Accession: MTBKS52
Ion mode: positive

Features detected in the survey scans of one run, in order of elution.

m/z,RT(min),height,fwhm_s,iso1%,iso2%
484.476,15.97,2.3e1,5,-,-
612.542,15.97,1.6e1,5,-,-
670.619,15.97,1.6e1,5,-,-
705.525,15.97,1.1e1,5,-,-
632.603,15.97,3.8e1,7,-,-
508.489,15.97,3.1e1,9,-,-
664.650,15.97,2.6e1,6,-,-
690.707,15.97,1.5e1,4,-,-
114.016,15.97,1.2e1,7,-,-
562.528,15.98,4.4e1,4,-,-
596.614,15.98,3.2e1,4,-,-
624.630,15.98,3.0e1,5,-,-
649.630,15.98,2.5e1,4,-,-
932.613,15.98,2.3e1,4,-,-
698.656,15.99,1.7e1,5,-,-
496.481,16.00,3.3e1,5,-,-
424.370,16.00,1.3e1,4,-,-
223.993,16.01,4.6e1,3,-,-
146.981,16.01,3.5e1,7,-,-
521.466,16.01,1.3e1,4,-,-
436.382,16.01,1.0e1,5,-,-
498.380,16.01,9.1e0,6,-,-
568.574,16.02,4.4e1,6,-,-
539.537,16.02,2.7e1,13,-,-
532.477,16.02,2.6e1,4,-,-
541.554,16.02,2.4e1,12,-,-
527.523,16.02,1.6e1,4,-,-
625.636,16.02,1.5e1,7,-,-
355.295,16.02,1.4e1,3,-,-
105.957,16.02,1.3e1,4,-,-
101.012,16.02,1.1e1,3,-,-
102.091,16.02,1.0e1,4,-,-
650.647,16.02,3.2e1,6,-,-
399.315,16.02,2.7e1,2,-,-
138.979,16.02,1.8e1,5,-,-
565.549,16.03,3.2e1,19,-,-
534.505,16.03,3.2e1,6,-,-
603.566,16.03,2.5e1,5,-,-
145.954,16.03,2.5e1,6,-,-
558.493,16.03,2.4e1,3,-,-
520.495,16.03,1.9e1,3,-,-
692.720,16.03,1.6e1,4,-,-
391.280,16.03,1.5e1,8,-,-
639.657,16.03,1.5e1,8,-,-
633.412,16.03,1.5e1,4,-,-
523.501,16.03,1.5e1,4,-,-
170.097,16.03,1.3e1,7,-,-
143.961,16.04,4.8e1,19,-,-
582.596,16.04,4.3e1,13,-,-
644.612,16.04,3.1e1,8,-,-
534.495,16.04,3.1e1,5,-,-
512.514,16.04,2.9e1,4,-,-
551.541,16.04,2.4e1,6,-,-
494.459,16.04,2.3e1,4,-,-
715.196,16.04,2.1e1,14,-,-
927.238,16.04,2.0e1,3,-,-
112.085,16.04,1.9e1,8,-,-
631.586,16.04,1.7e1,5,-,-
124.085,16.04,1.0e1,4,-,-
540.544,16.05,4.3e1,13,-,-
600.427,16.05,4.3e1,5,-,-
646.629,16.05,4.3e1,6,-,-
610.633,16.05,3.4e1,6,-,-
581.582,16.05,2.6e1,3,-,-
621.613,16.06,2.9e1,7,-,-
607.592,16.06,2.6e1,7,-,-
595.601,16.06,2.5e1,4,-,-
629.583,16.06,1.4e1,4,-,-
520.477,16.07,2.4e1,6,-,-
658.632,16.07,2.3e1,5,-,-
284.912,16.07,1.8e1,5,-,-
660.652,16.08,2.5e1,4,-,-
145.959,16.08,2.5e1,3,-,-
158.960,16.08,2.0e1,8,-,-
659.617,16.08,1.7e1,7,-,-
245.887,16.08,1.2e1,3,-,-
498.496,16.08,3.1e1,8,-,-
577.555,16.08,3.0e1,14,-,-
642.593,16.08,2.8e1,4,-,-
637.662,16.08,1.9e1,6,-,-
653.666,16.08,1.6e1,4,-,-
632.608,16.09,4.7e1,8,-,-
608.617,16.09,4.5e1,4,-,-
618.588,16.09,4.2e1,3,-,-
596.602,16.09,4.1e1,4,-,-
624.638,16.09,4.1e1,7,-,-
636.631,16.09,3.9e1,11,-,-
186.973,16.09,3.0e1,4,-,-
407.331,16.09,2.8e1,5,-,-
415.293,16.09,1.6e1,3,-,-
136.023,16.09,1.5e1,5,-,-
550.533,16.10,4.6e1,11,-,-
548.513,16.10,4.4e1,19,-,-
616.562,16.10,3.5e1,5,-,-
638.633,16.10,2.7e1,6,-,-
927.234,16.10,1.4e1,3,-,-
146.984,16.11,3.6e1,10,-,-
553.545,16.11,2.6e1,9,-,-
241.882,16.11,2.0e1,4,-,-
101.506,16.11,1.4e1,9,-,-
438.380,16.11,1.1e1,4,-,-
560.507,16.12,3.3e1,7,-,-
638.657,16.12,3.1e1,5,-,-
782.557,16.12,1.9e1,5,-,-
622.615,16.13,4.1e1,7,-,-
674.650,16.13,2.5e1,8,59,-
647.619,16.13,1.8e1,4,-,-
101.509,16.13,1.1e1,8,-,-
562.534,16.13,4.1e1,9,-,-
140.997,16.13,3.6e1,9,-,-
621.603,16.13,2.7e1,4,-,-
637.641,16.13,2.2e1,5,-,-
140.960,16.13,2.1e1,8,-,-
684.642,16.13,1.8e1,6,-,-
670.607,16.13,1.8e1,4,-,-
716.701,16.13,1.4e1,5,-,-
648.640,16.14,3.6e1,6,-,-
102.090,16.14,1.9e1,4,-,-
673.635,16.14,1.9e1,4,-,-
487.373,16.14,1.7e1,6,-,-
484.489,16.14,1.6e1,7,-,-
568.459,16.14,1.2e1,3,-,-
629.593,16.14,1.0e1,5,-,-
618.587,16.15,4.8e1,4,-,-
588.552,16.15,3.7e1,7,-,-
522.503,16.15,3.5e1,8,-,-
528.416,16.15,1.6e1,4,-,-
626.551,16.15,1.3e1,3,-,-
243.892,16.16,3.5e1,4,-,-
510.511,16.16,2.7e1,4,-,-
628.577,16.16,2.3e1,5,-,-
384.351,16.16,2.1e1,5,-,-
509.488,16.16,1.3e1,9,-,-
101.009,16.16,1.1e1,5,-,-
165.994,16.16,1.1e1,5,-,-
574.532,16.17,3.5e1,7,-,-
560.516,16.17,2.8e1,9,-,-
658.616,16.17,2.5e1,9,-,-
443.334,16.17,2.2e1,9,-,-
399.309,16.17,2.1e1,3,-,-
484.479,16.17,1.9e1,5,-,-
663.462,16.17,1.6e1,6,-,-
527.540,16.17,1.6e1,5,-,-
519.468,16.17,1.2e1,4,-,-
582.589,16.18,4.4e1,6,-,-
676.672,16.18,2.6e1,5,-,-
482.460,16.18,1.6e1,5,-,-
355.289,16.18,1.3e1,7,-,-
514.545,16.18,1.3e1,5,-,-
536.518,16.19,4.4e1,6,-,-
313.239,16.19,2.5e1,4,-,-
563.534,16.19,2.4e1,6,-,-
429.317,16.19,1.8e1,4,-,-
143.959,16.19,4.8e1,3,-,-
146.981,16.19,4.4e1,8,-,-
534.499,16.19,3.7e1,4,-,-
541.549,16.19,2.0e1,5,-,-
620.603,16.20,4.8e1,4,-,-
401.284,16.20,2.8e1,7,-,-
630.588,16.20,2.7e1,3,-,-
623.627,16.20,2.7e1,6,-,-
572.520,16.20,1.8e1,6,-,-
672.635,16.21,1.9e1,4,-,-
625.649,16.21,1.6e1,3,-,-
415.306,16.21,1.4e1,6,-,-
927.251,16.21,1.2e1,7,-,-
113.967,16.22,2.2e1,5,-,-
228.199,16.22,1.3e1,3,-,-
636.642,16.23,4.4e1,4,-,-
413.257,16.23,2.2e1,3,-,-
577.401,16.23,1.7e1,4,-,-
105.958,16.23,1.2e1,3,-,-
680.490,16.23,8.1e0,4,-,-
562.530,16.24,4.1e1,9,-,-
630.598,16.24,3.2e1,3,-,-
644.607,16.24,3.1e1,7,-,-
616.590,16.24,2.9e1,8,-,-
510.496,16.24,2.9e1,4,-,-
600.551,16.24,2.1e1,5,-,-
523.489,16.24,1.7e1,4,-,-
327.244,16.24,1.3e1,5,-,-
622.619,16.24,4.2e1,3,-,-
686.656,16.24,2.5e1,4,-,-
470.474,16.24,1.7e1,4,-,-
715.208,16.24,1.6e1,3,-,-
103.958,16.25,2.8e1,31,-,-
521.493,16.25,1.5e1,6,-,-
574.525,16.26,3.4e1,2,-,-
539.523,16.26,2.3e1,3,-,-
544.498,16.26,1.3e1,3,-,-
524.512,16.27,3.8e1,9,-,-
624.637,16.27,3.6e1,8,-,-
593.586,16.27,2.9e1,8,-,-
558.488,16.27,1.8e1,3,-,-
512.405,16.27,1.4e1,5,-,-
576.537,16.28,4.4e1,6,-,-
616.573,16.28,3.8e1,4,-,-
632.601,16.28,3.7e1,6,-,-
250.173,16.28,1.6e1,9,-,-
605.579,16.29,3.0e1,9,-,-
569.584,16.29,2.4e1,7,-,-
597.615,16.29,2.4e1,4,-,-
607.578,16.29,2.3e1,2,-,-
645.602,16.29,1.8e1,6,-,-
582.592,16.30,4.7e1,18,-,-
565.541,16.30,2.3e1,6,-,-
647.626,16.30,2.3e1,3,-,-
647.468,16.30,1.3e1,6,-,-
664.453,16.30,1.2e1,7,-,-
560.508,16.30,2.9e1,6,-,-
385.296,16.30,2.8e1,7,-,-
628.573,16.30,2.1e1,3,-,-
672.659,16.30,1.8e1,4,-,-
665.412,16.30,1.5e1,6,-,-
710.655,16.30,1.3e1,5,-,-
406.336,16.31,4.8e1,3,-,-
538.536,16.31,4.4e1,6,-,-
550.538,16.31,4.3e1,5,-,-
140.995,16.31,2.9e1,7,-,-
434.326,16.31,2.1e1,5,-,-
575.539,16.31,1.8e1,4,-,-
170.097,16.31,1.7e1,14,-,-
571.462,16.31,1.3e1,5,-,-
313.241,16.32,3.0e1,4,-,-
648.645,16.32,3.0e1,7,-,-
621.602,16.32,2.1e1,6,-,-
551.519,16.32,1.8e1,4,-,-
100.509,16.33,3.6e1,13,-,-
652.659,16.33,2.6e1,7,-,-
678.674,16.33,2.1e1,9,-,-
676.661,16.34,2.5e1,4,-,-
763.524,16.34,1.9e1,3,-,-
105.955,16.34,1.6e1,13,-,-
453.785,16.34,1.5e1,4,-,-
401.287,16.35,2.7e1,4,-,-
670.642,16.35,1.4e1,3,-,-
579.554,16.36,2.6e1,4,-,-
429.316,16.36,2.2e1,5,-,-
339.345,16.36,2.1e1,10,-,-
542.563,16.36,2.1e1,4,-,-
217.106,16.36,2.0e1,7,-,-
623.629,16.36,1.5e1,4,-,-
498.392,16.36,1.3e1,8,-,-
568.572,16.37,4.5e1,8,-,-
576.547,16.37,4.4e1,10,-,-
662.659,16.37,3.4e1,4,-,-
385.290,16.37,3.2e1,4,-,-
674.655,16.37,2.9e1,12,-,-
539.536,16.37,2.7e1,5,-,-
607.594,16.37,2.6e1,3,-,-
528.414,16.37,2.4e1,8,-,-
498.494,16.37,2.3e1,5,-,-
494.468,16.37,1.5e1,6,-,-
658.635,16.38,3.1e1,4,-,-
638.653,16.38,2.8e1,6,-,-
241.886,16.38,1.5e1,3,-,-
595.606,16.39,2.4e1,3,-,-
707.486,16.39,1.6e1,5,-,-
690.699,16.39,1.5e1,6,-,-
113.014,16.39,1.2e1,2,-,-
149.025,16.39,1.0e1,8,-,-
182.193,16.40,3.5e1,19,-,-
526.528,16.40,3.3e1,11,-,-
691.502,16.40,1.4e1,4,-,-
657.574,16.40,1.2e1,5,-,-
184.987,16.41,3.8e1,6,-,-
508.466,16.41,2.8e1,4,-,-
565.559,16.41,2.4e1,3,-,-
554.570,16.41,3.8e1,4,-,-
581.574,16.41,2.6e1,3,-,-
577.556,16.41,2.1e1,12,-,-
563.531,16.41,2.1e1,5,-,-
751.517,16.41,1.9e1,5,-,-
391.296,16.41,1.6e1,7,-,-
136.020,16.41,1.6e1,7,-,-
604.582,16.42,4.3e1,14,-,-
650.644,16.42,3.4e1,2,-,-
520.483,16.42,1.8e1,6,-,-
881.615,16.42,1.7e1,4,-,-
876.649,16.42,9.1e0,4,-,-
620.603,16.43,3.9e1,5,-,-
663.652,16.43,2.0e1,10,-,-
506.466,16.43,2.0e1,8,-,-
702.668,16.43,1.3e1,5,-,-
619.601,16.44,2.4e1,9,-,-
136.022,16.44,1.5e1,9,-,-
624.642,16.45,3.1e1,3,-,-
273.163,16.45,2.1e1,9,-,-
633.618,16.45,2.1e1,6,-,-
664.665,16.45,2.0e1,4,-,-
450.387,16.45,1.5e1,4,-,-
662.652,16.46,3.0e1,6,-,-
546.494,16.46,1.9e1,5,-,-
664.469,16.46,1.3e1,3,-,-
839.577,16.46,1.2e1,4,-,-
171.153,16.46,1.0e1,7,-,-
100.013,16.46,8.1e0,4,-,-
568.582,16.46,4.7e1,8,-,-
554.549,16.46,3.8e1,7,-,-
567.576,16.46,2.4e1,7,-,-
793.542,16.46,2.3e1,4,-,-
484.381,16.46,1.7e1,5,-,-
634.623,16.47,3.7e1,4,-,-
646.616,16.47,3.6e1,9,-,-
591.573,16.47,2.7e1,3,-,-
555.572,16.47,1.9e1,4,-,-
551.535,16.47,1.8e1,12,-,-
686.654,16.47,1.7e1,7,-,-
589.552,16.47,1.6e1,5,-,-
284.903,16.47,1.1e1,4,-,-
522.503,16.48,3.4e1,8,-,-
542.565,16.48,1.8e1,6,-,-
703.554,16.48,1.8e1,5,-,-
584.485,16.48,1.4e1,5,-,-
146.984,16.49,4.3e1,15,-,-
401.287,16.49,3.3e1,7,-,-
536.513,16.49,2.9e1,3,-,-
579.565,16.49,2.7e1,3,-,-
621.616,16.49,2.6e1,11,-,-
140.995,16.49,2.3e1,7,-,-
666.677,16.49,2.2e1,3,-,-
570.593,16.49,1.9e1,6,-,-
102.094,16.49,1.4e1,6,-,-
453.775,16.49,1.3e1,5,-,-
581.469,16.49,1.1e1,6,-,-
789.606,16.49,1.0e1,4,-,-
592.585,16.50,4.4e1,5,-,-
616.581,16.50,4.0e1,9,37,-
522.488,16.50,3.7e1,5,-,-
602.570,16.50,3.4e1,6,-,-
445.303,16.50,2.2e1,4,-,-
596.608,16.51,4.4e1,14,-,-
401.292,16.51,3.7e1,5,-,-
538.528,16.51,3.5e1,3,-,-
659.628,16.51,1.9e1,4,-,-
648.644,16.52,3.4e1,5,-,-
562.519,16.52,3.0e1,3,-,-
749.541,16.52,3.0e1,6,-,-
415.308,16.52,2.2e1,6,-,-
511.505,16.52,1.3e1,4,-,-
519.462,16.52,1.3e1,6,-,-
217.107,16.52,2.8e1,5,-,-
622.620,16.52,2.7e1,4,-,-
586.549,16.52,1.9e1,5,-,-
665.671,16.52,1.6e1,4,-,-
261.132,16.52,1.5e1,5,-,-
113.966,16.52,9.1e0,6,-,-
564.555,16.53,3.8e1,5,-,-
556.562,16.53,2.2e1,3,-,-
273.172,16.53,2.2e1,7,-,-
407.328,16.53,2.0e1,4,-,-
684.657,16.53,1.8e1,7,-,-
526.430,16.53,1.5e1,4,-,-
763.510,16.53,1.5e1,7,-,-
535.484,16.53,1.5e1,4,-,-
250.182,16.53,1.5e1,8,-,-
750.510,16.53,8.1e0,8,-,-
510.503,16.54,2.6e1,8,-,-
595.591,16.54,2.2e1,4,-,-
485.380,16.54,1.6e1,4,-,-
706.513,16.54,1.4e1,4,-,-
665.450,16.54,1.3e1,8,-,-
585.482,16.54,1.2e1,4,-,-
580.572,16.55,4.7e1,2,-,-
624.626,16.55,2.8e1,6,-,-
659.621,16.55,1.7e1,3,-,-
632.612,16.56,3.3e1,4,-,-
645.602,16.56,1.7e1,4,-,-
513.519,16.56,1.1e1,7,-,-
396.335,16.56,1.1e1,7,-,-
562.530,16.57,3.2e1,4,-,-
537.507,16.57,2.2e1,6,-,-
324.322,16.57,2.2e1,5,-,-
763.545,16.57,1.6e1,3,-,-
331.206,16.57,1.0e1,5,-,-
626.658,16.57,9.1e0,5,-,-
146.984,16.57,4.8e1,11,-,-
445.324,16.57,3.1e1,8,-,-
548.505,16.57,2.9e1,5,-,-
171.148,16.57,7.1e0,3,-,-
564.543,16.58,4.5e1,10,-,-
393.309,16.58,1.7e1,4,-,-
504.445,16.58,1.0e1,5,-,-
355.279,16.59,2.1e1,6,-,-
129.993,16.59,1.7e1,5,-,-
704.696,16.59,1.3e1,4,-,-
507.460,16.59,1.2e1,5,-,-
622.630,16.60,4.6e1,9,-,-
550.527,16.60,3.8e1,9,-,-
524.514,16.60,3.3e1,3,-,-
554.564,16.60,3.2e1,9,-,-
112.019,16.60,2.4e1,11,-,-
688.673,16.60,2.1e1,9,-,-
544.488,16.60,1.5e1,6,-,-
590.556,16.61,4.4e1,11,-,-
636.634,16.61,4.0e1,4,-,-
313.237,16.61,3.1e1,4,-,-
628.581,16.61,2.8e1,6,-,-
526.520,16.61,2.6e1,6,-,-
487.366,16.61,2.3e1,5,-,-
